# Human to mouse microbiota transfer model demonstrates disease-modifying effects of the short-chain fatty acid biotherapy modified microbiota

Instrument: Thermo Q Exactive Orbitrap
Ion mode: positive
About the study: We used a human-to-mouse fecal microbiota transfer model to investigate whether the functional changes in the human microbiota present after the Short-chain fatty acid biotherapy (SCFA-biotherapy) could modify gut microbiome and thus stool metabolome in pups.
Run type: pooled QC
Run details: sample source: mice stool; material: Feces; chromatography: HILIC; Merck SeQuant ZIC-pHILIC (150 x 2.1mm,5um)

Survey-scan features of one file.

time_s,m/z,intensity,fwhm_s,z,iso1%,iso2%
906,285.120,5.3e6,16,1,20,-
906,264.108,3.1e6,16,-,-,-
906,172.061,2.4e6,19,-,-,-
906,332.182,1.9e6,16,-,-,-
906,243.109,1.4e6,16,-,-,-
906,293.134,1.3e6,27,-,-,-
906,393.187,1.2e6,24,-,-,-
906,127.039,1.1e6,32,-,-,-
907,231.109,1.7e6,16,-,-,-
907,272.172,1.5e6,21,-,-,-
907,481.215,1.3e6,26,-,-,-
907,333.165,1.2e6,25,-,-,-
907,235.093,1.1e6,15,-,-,-
908,249.108,1.3e6,23,-,-,-
908,398.204,2.0e6,18,-,-,-
908,406.132,1.7e6,16,-,-,-
909,335.064,3.5e6,18,-,-,-
909,354.203,1.7e6,14,-,-,-
909,147.085,1.2e6,3,-,-,-
909,429.247,1.1e6,13,-,-,-
910,312.083,5.7e6,15,1,19,-
910,260.124,2.5e6,29,-,-,-
910,288.120,2.0e6,24,-,-,-
910,311.160,1.7e6,16,-,-,-
910,296.161,1.4e6,28,-,-,-
911,334.160,2.3e6,38,-,-,-
911,285.144,2.0e6,16,-,-,-
911,359.157,1.5e6,9,-,-,-
911,241.082,1.5e6,17,-,-,-
911,425.240,1.3e6,21,-,-,-
912,371.229,3.5e6,14,1,25,-
912,245.113,3.2e6,20,-,-,-
912,376.184,2.7e6,17,-,-,-
912,342.126,1.9e6,7,-,-,-
912,359.180,1.1e6,16,-,-,-
913,313.139,1.2e6,37,-,-,-
915,116.034,2.0e6,13,-,-,-
915,139.056,1.8e6,14,-,-,-
915,399.176,1.2e6,48,-,-,-
916,307.150,5.4e6,21,-,-,-
916,118.105,1.6e6,15,-,-,-
916,117.066,1.2e6,6,-,-,-
916,173.021,1.1e6,11,-,-,-
917,118.095,5.3e6,18,-,-,-
917,384.151,3.0e6,38,-,-,-
917,387.176,1.3e6,17,-,-,-
917,497.303,1.2e6,56,-,-,-
917,88.039,1.1e6,17,-,-,-
918,331.125,5.9e6,18,1,16,-
918,219.098,2.8e6,39,-,-,-
918,336.048,1.9e6,15,-,-,-
918,323.132,1.2e6,16,-,-,-
918,118.119,2.0e6,17,-,-,-
919,101.079,2.1e6,6,-,-,-
919,326.171,1.3e6,20,-,-,-
919,344.255,1.2e6,18,-,-,-
919,405.172,1.1e6,20,-,-,-
920,118.100,4.7e6,12,-,-,-
920,501.230,2.6e6,15,-,-,-
921,87.044,5.0e6,8,-,-,-
921,275.136,2.7e6,23,-,-,-
922,105.074,3.0e6,15,-,-,-
922,174.088,2.7e6,29,-,-,-
922,488.198,1.1e6,22,-,-,-
923,86.060,2.5e6,15,-,-,-
923,386.204,1.7e6,18,-,-,-
923,132.077,1.4e6,12,-,-,-
923,247.144,1.2e6,19,-,-,-
924,119.084,3.2e6,15,-,-,-
924,205.082,3.2e6,23,-,-,-
924,460.203,1.4e6,25,-,-,-
924,305.134,1.3e6,27,-,-,-
924,315.178,1.2e6,19,-,-,-
924,143.049,1.1e6,19,-,-,-
925,118.070,3.2e6,10,-,-,-
925,130.159,3.0e6,36,-,-,-
925,232.046,2.6e6,15,-,-,-
925,289.151,1.7e6,14,-,-,-
925,447.209,1.7e6,22,-,-,-
925,570.423,1.5e6,15,-,-,-
925,139.068,1.4e6,15,-,-,-
925,432.173,1.2e6,29,-,-,-
926,203.114,5.9e6,15,-,-,-
926,248.113,5.4e6,18,-,-,-
926,118.075,3.5e6,15,-,-,-
926,331.149,2.1e6,24,-,-,-
926,148.004,1.9e6,17,-,-,-
926,248.059,1.8e6,20,-,-,-
926,330.140,1.6e6,38,-,-,-
926,572.311,1.3e6,22,-,-,-
927,111.044,1.3e6,28,-,-,-
927,319.126,1.1e6,17,-,-,-
928,373.159,2.3e6,19,-,-,-
928,128.018,1.8e6,15,-,-,-
928,302.099,1.6e6,18,-,-,-
928,295.114,1.1e6,11,-,-,-
928,276.167,3.1e6,15,-,-,-
928,206.067,1.2e6,14,-,-,-
928,233.125,1.2e6,14,-,-,-
929,212.122,4.6e6,14,2,22,-
929,163.060,3.5e6,15,-,-,-
929,129.055,2.6e6,21,-,-,-
929,415.146,2.6e6,13,-,-,-
929,145.050,1.4e6,17,-,-,-
929,260.054,1.4e6,11,-,-,-
929,198.053,1.2e6,10,-,-,-
929,199.101,1.1e6,14,-,-,-
930,280.140,2.6e6,21,-,-,-
930,122.081,2.5e6,24,-,-,-
930,110.060,1.4e6,23,-,-,-
930,238.045,1.3e6,13,-,-,-
930,346.134,1.3e6,13,-,-,-
930,253.111,1.2e6,20,-,-,-
931,147.085,5.3e6,23,-,-,-
931,345.165,4.7e6,15,1,20,-
931,277.140,2.5e6,18,-,-,-
931,310.177,2.4e6,28,-,-,-
931,295.165,1.1e6,24,-,-,-
931,245.150,1.1e6,15,-,-,-
932,262.104,3.0e6,17,-,-,-
932,352.160,2.2e6,23,-,-,-
932,224.067,1.5e6,13,-,-,-
933,332.157,5.2e6,15,-,-,-
933,496.300,4.6e6,69,-,-,-
933,403.135,2.9e6,21,1,21,-
933,248.161,2.4e6,13,-,-,-
933,162.088,1.4e6,13,-,-,-
933,254.069,1.2e6,21,-,-,-
933,227.114,1.1e6,17,-,-,-
934,128.071,5.7e6,26,-,-,-
934,291.155,2.3e6,34,-,-,-
934,283.141,2.1e6,13,-,-,-
934,175.108,1.5e6,16,-,-,-
934,263.124,1.5e6,18,-,-,-
934,204.057,1.2e6,9,-,-,-
934,368.194,1.2e6,11,-,-,-
934,329.193,1.2e6,15,-,-,-
935,205.119,2.4e6,18,-,-,-
935,469.203,1.4e6,11,-,-,-
936,333.178,1.4e6,27,-,-,-
936,318.167,1.3e6,14,-,-,-
936,219.027,1.3e6,15,-,-,-
937,416.215,2.3e6,29,-,-,-
937,406.219,1.9e6,17,-,-,-
937,327.155,1.7e6,26,-,-,-
937,418.231,1.6e6,15,-,-,-
937,304.151,1.5e6,15,-,-,-
937,299.160,1.3e6,15,-,-,-
937,380.183,1.2e6,10,-,-,-
938,277.123,3.1e6,26,-,-,-
938,191.067,2.3e6,14,-,-,-
938,184.028,2.0e6,15,-,-,-
938,220.082,1.4e6,21,-,-,-
938,340.188,1.2e6,29,-,-,-
938,198.040,1.1e6,11,-,-,-
939,436.185,4.1e6,28,1,29,-
939,285.145,2.6e6,13,-,-,-
939,272.160,2.2e6,13,-,-,-
939,382.171,1.5e6,27,-,-,-
939,288.120,2.4e6,15,-,-,-
939,319.150,2.3e6,16,-,-,-
939,452.215,1.7e6,17,-,-,-
939,241.119,1.6e6,16,-,-,-
940,287.136,3.5e6,25,-,-,-
940,330.203,3.0e6,15,1,16,-
940,195.029,2.6e6,15,-,-,-
940,238.093,2.5e6,24,-,-,-
940,264.619,2.5e6,16,2,36,-
940,336.141,2.2e6,14,-,-,-
940,417.191,1.1e6,6,-,-,-
941,150.076,3.7e6,15,-,-,-
941,320.098,1.1e6,26,-,-,-
942,445.193,4.3e6,31,-,-,-
942,231.098,2.7e6,14,-,-,-
942,316.187,1.4e6,16,-,-,-
942,343.186,1.2e6,14,-,-,-
943,360.176,3.6e6,19,1,27,-
943,262.140,1.4e6,17,-,-,-
944,296.098,4.6e6,18,1,15,-
944,246.109,2.6e6,18,-,-,-
944,348.071,1.6e6,14,-,-,-
945,324.129,3.2e6,19,1,16,-
946,290.087,2.2e6,20,-,-,-
946,212.067,1.3e6,10,-,-,-
946,117.055,1.1e6,15,-,-,-
947,408.165,1.8e6,24,1,34,-
947,446.193,1.1e6,39,-,-,-
948,168.079,1.9e6,50,-,-,-
949,298.104,4.2e6,27,1,15,-
949,342.166,3.5e6,18,-,-,-
949,323.145,5.6e6,34,-,-,-
949,234.134,4.1e6,42,1,14,-
949,305.147,4.0e6,20,1,23,-
949,269.186,2.9e6,38,-,-,-
949,242.125,1.3e6,14,-,-,-
949,382.159,1.2e6,11,-,-,-
950,399.145,4.8e6,19,-,-,-
950,235.093,1.4e6,21,-,-,-
951,317.146,5.6e6,18,1,15,-
951,367.114,3.2e6,15,1,22,-
951,389.119,1.8e6,19,-,-,-
951,177.100,1.1e6,15,-,-,-
951,354.166,1.1e6,14,-,-,-
951,344.157,1.1e6,17,-,-,-
952,198.085,4.8e6,14,-,-,-
952,347.193,1.2e6,16,-,-,-
953,113.071,2.1e6,15,-,-,-
953,296.161,1.9e6,15,-,-,-
953,233.125,1.5e6,16,-,-,-
953,214.059,1.3e6,12,-,-,-
953,232.082,1.2e6,17,-,-,-
953,392.131,1.2e6,20,-,-,-
953,115.087,1.1e6,11,-,-,-
954,321.066,1.4e6,15,-,-,-
955,209.140,1.5e6,14,-,-,-
955,303.119,1.2e6,16,-,-,-
955,400.148,1.1e6,16,-,-,-
955,176.087,1.1e6,9,-,-,-
956,127.069,3.2e6,16,-,-,-
956,324.192,1.8e6,15,-,-,-
956,339.155,1.7e6,12,-,-,-
956,225.124,1.3e6,15,-,-,-
956,114.103,1.1e6,14,-,-,-
957,370.173,3.3e6,18,-,-,-
957,176.129,1.1e6,16,-,-,-
957,144.102,1.1e6,23,-,-,-
958,244.166,2.4e6,53,-,-,-
958,330.119,1.5e6,17,-,-,-
959,492.193,2.3e6,32,1,32,-
959,366.131,1.3e6,14,-,-,-
959,110.057,1.2e6,12,-,-,-
959,429.246,1.2e6,14,-,-,-
960,275.173,2.5e6,15,-,-,-
960,261.120,1.1e6,17,-,-,-
960,261.156,2.2e6,16,-,-,-
960,273.120,1.4e6,18,-,-,-
960,278.187,1.3e6,18,-,-,-
961,332.157,2.0e6,15,-,-,-
961,390.199,1.3e6,26,-,-,-
962,267.135,1.3e6,10,-,-,-
962,253.119,1.1e6,15,-,-,-
963,427.245,4.6e6,20,1,25,-
963,472.208,2.4e6,38,-,-,-
963,310.177,2.4e6,18,1,18,-
964,319.162,4.1e6,20,1,16,-
964,260.136,1.6e6,17,-,-,-
964,351.211,1.5e6,31,-,-,-
964,286.152,1.4e6,16,-,-,-
964,266.187,1.1e6,26,-,-,-
965,307.096,2.3e6,16,-,-,-
965,289.115,1.4e6,17,-,-,-
966,233.150,4.7e6,15,1,10,-
966,399.176,1.2e6,16,-,-,-
966,307.150,1.1e6,22,-,-,-
967,257.150,4.4e6,21,1,16,-
967,270.100,1.5e6,14,-,-,-
967,286.176,1.2e6,16,-,-,-
967,248.161,1.2e6,17,-,-,-
967,270.145,1.1e6,23,-,-,-
968,271.129,2.1e6,14,-,-,-
968,219.154,1.3e6,17,-,-,-
968,234.044,1.1e6,14,-,-,-
969,314.184,1.2e6,15,-,-,-
970,351.177,4.8e6,72,1,19,-
970,486.182,1.3e6,38,-,-,-
971,381.080,1.6e6,31,-,-,-
971,283.141,1.5e6,12,-,-,-
971,338.184,1.3e6,15,-,-,-
972,261.145,3.9e6,13,-,-,-
972,417.186,2.0e6,31,-,-,-
972,221.077,1.5e6,19,-,-,-
973,98.060,2.5e6,6,-,-,-
974,407.229,4.1e6,17,-,-,-
974,291.154,3.0e6,18,-,-,-
974,391.183,1.1e6,21,-,-,-
974,361.155,2.7e6,25,-,-,-
975,304.187,4.7e6,14,1,14,-
975,98.060,2.3e6,7,-,-,-
976,334.161,4.5e6,22,1,29,-
976,135.085,2.7e6,14,-,-,-
976,171.150,1.7e6,24,-,-,-
976,343.161,1.3e6,20,-,-,-
976,271.642,1.3e6,17,-,-,-
977,289.096,1.1e6,76,-,-,-
978,197.098,2.3e6,18,-,-,-
978,172.072,1.3e6,15,-,-,-
978,400.209,1.2e6,20,-,-,-
979,241.032,5.5e6,14,1,13,8
979,232.166,1.3e6,16,-,-,-
980,271.141,3.8e6,19,-,-,-
980,285.157,1.7e6,18,-,-,-
980,309.129,1.2e6,17,-,-,-
982,395.201,1.2e6,14,-,-,-
982,358.209,1.1e6,13,-,-,-
983,262.152,2.2e6,16,-,-,-
983,205.119,1.3e6,16,-,-,-
984,264.072,3.4e6,16,1,13,-
984,234.145,2.3e6,14,-,-,-
984,416.215,1.6e6,21,-,-,-
984,267.135,1.6e6,16,-,-,-
985,317.146,4.4e6,19,1,17,-
987,304.162,2.5e6,15,-,-,-
987,278.087,2.4e6,23,-,-,-
987,325.161,2.0e6,27,-,-,-
987,284.122,1.1e6,12,-,-,-
987,421.245,1.1e6,19,-,-,-
988,282.193,1.2e6,30,-,-,-
989,148.097,4.6e6,53,-,-,-
989,192.139,1.2e6,70,-,-,-
989,299.150,1.1e6,17,-,-,-
990,262.050,1.6e6,16,-,-,-
991,258.145,1.3e6,17,-,-,-
991,378.187,1.1e6,13,-,-,-
992,329.098,4.3e6,15,1,15,-
992,377.154,1.9e6,15,-,-,-
992,185.056,1.3e6,16,-,-,-
993,404.214,3.8e6,30,1,20,-
993,531.268,2.5e6,29,-,-,-
993,253.119,1.7e6,14,-,-,-
994,312.156,1.1e6,11,-,-,-
995,276.155,5.4e6,17,1,8,-
995,292.103,1.4e6,19,-,-,-
996,305.147,1.6e6,19,-,-,-
996,466.216,1.2e6,21,-,-,-
996,366.188,1.2e6,31,-,-,-
997,370.217,3.6e6,16,1,15,-
997,204.135,2.9e6,18,-,-,-
997,205.082,1.4e6,15,-,-,-
998,329.156,3.0e6,18,1,15,-
998,246.109,1.4e6,15,-,-,-
999,302.155,1.6e6,53,-,-,-
1001,393.214,3.8e6,17,-,-,-
1002,372.114,1.8e6,24,1,17,-
1003,471.219,1.2e6,27,-,-,-
1003,318.130,1.1e6,27,-,-,-
1003,286.152,1.1e6,21,-,-,-
1004,344.182,1.4e6,24,-,-,-
1006,205.119,2.1e6,24,-,-,-
1006,202.633,1.2e6,17,-,-,-
1009,403.255,1.3e6,15,1,31,-
1010,527.159,4.4e6,29,1,23,-
1010,359.168,2.1e6,12,-,-,-
1010,310.177,1.6e6,13,-,-,-
1010,202.132,5.1e6,17,-,-,-
1010,241.117,1.6e6,14,-,-,-
1010,285.181,1.1e6,39,-,-,-
1011,132.102,3.0e6,28,-,-,-
1011,463.204,2.6e6,71,-,-,-
1011,469.266,1.1e6,11,-,-,-
1015,347.229,3.0e6,17,1,20,-
1015,258.145,1.4e6,17,-,-,-
1015,144.066,1.4e6,52,-,-,-
1015,289.067,1.2e6,19,-,-,-
1015,320.110,1.1e6,17,-,-,-
1016,396.199,1.1e6,20,-,-,-
1016,191.139,1.1e6,20,-,-,-
1017,437.240,2.4e6,19,1,28,-
1017,546.204,1.2e6,27,-,-,-
1018,307.250,1.1e6,54,-,-,-
1019,227.114,2.1e6,17,-,-,-
1019,568.185,2.0e6,28,-,-,-
1019,250.148,1.7e6,27,-,-,-
1019,308.128,1.7e6,15,-,-,-
1019,277.103,1.6e6,13,-,-,-
1019,420.197,1.5e6,14,-,-,-
1019,555.240,1.4e6,16,-,-,-
1020,309.087,1.8e6,16,-,-,-
1020,563.230,1.5e6,32,1,37,-
1020,198.161,1.3e6,25,-,-,-
1021,302.171,1.5e6,27,-,-,-
1021,319.111,1.2e6,17,-,-,-
1022,654.245,2.7e6,32,-,-,-
1022,449.240,2.1e6,27,-,-,-
1022,204.135,1.8e6,16,-,-,-
1023,319.224,1.7e6,12,-,-,-
1023,685.259,1.5e6,31,-,-,-
1023,516.205,1.2e6,16,-,-,-
1023,362.169,1.2e6,29,-,-,-
1023,273.157,1.2e6,17,-,-,-
1023,343.187,1.1e6,15,-,-,-
1024,319.122,3.1e6,15,-,-,-
1024,327.147,2.4e6,15,-,-,-
1024,190.119,1.5e6,14,-,-,-
1024,389.191,1.4e6,17,-,-,-
1024,319.101,1.3e6,6,-,-,-
1024,323.158,1.2e6,13,-,-,-
1024,485.819,1.1e6,21,2,65,-
1025,255.171,4.8e6,58,1,19,-
1025,279.156,3.0e6,33,-,-,-
1025,233.151,2.1e6,16,-,-,-
1025,345.164,1.9e6,14,-,-,-
1025,218.125,1.8e6,15,-,-,-
1025,338.175,1.5e6,6,-,-,-
1025,235.129,1.2e6,12,-,-,-
1025,371.181,1.2e6,15,-,-,-
1026,637.316,5.5e6,12,1,31,-
1026,347.167,2.6e6,11,-,-,-
1026,272.659,1.8e6,41,-,-,-
1026,287.143,1.2e6,27,-,-,-
1026,261.145,1.2e6,13,-,-,-
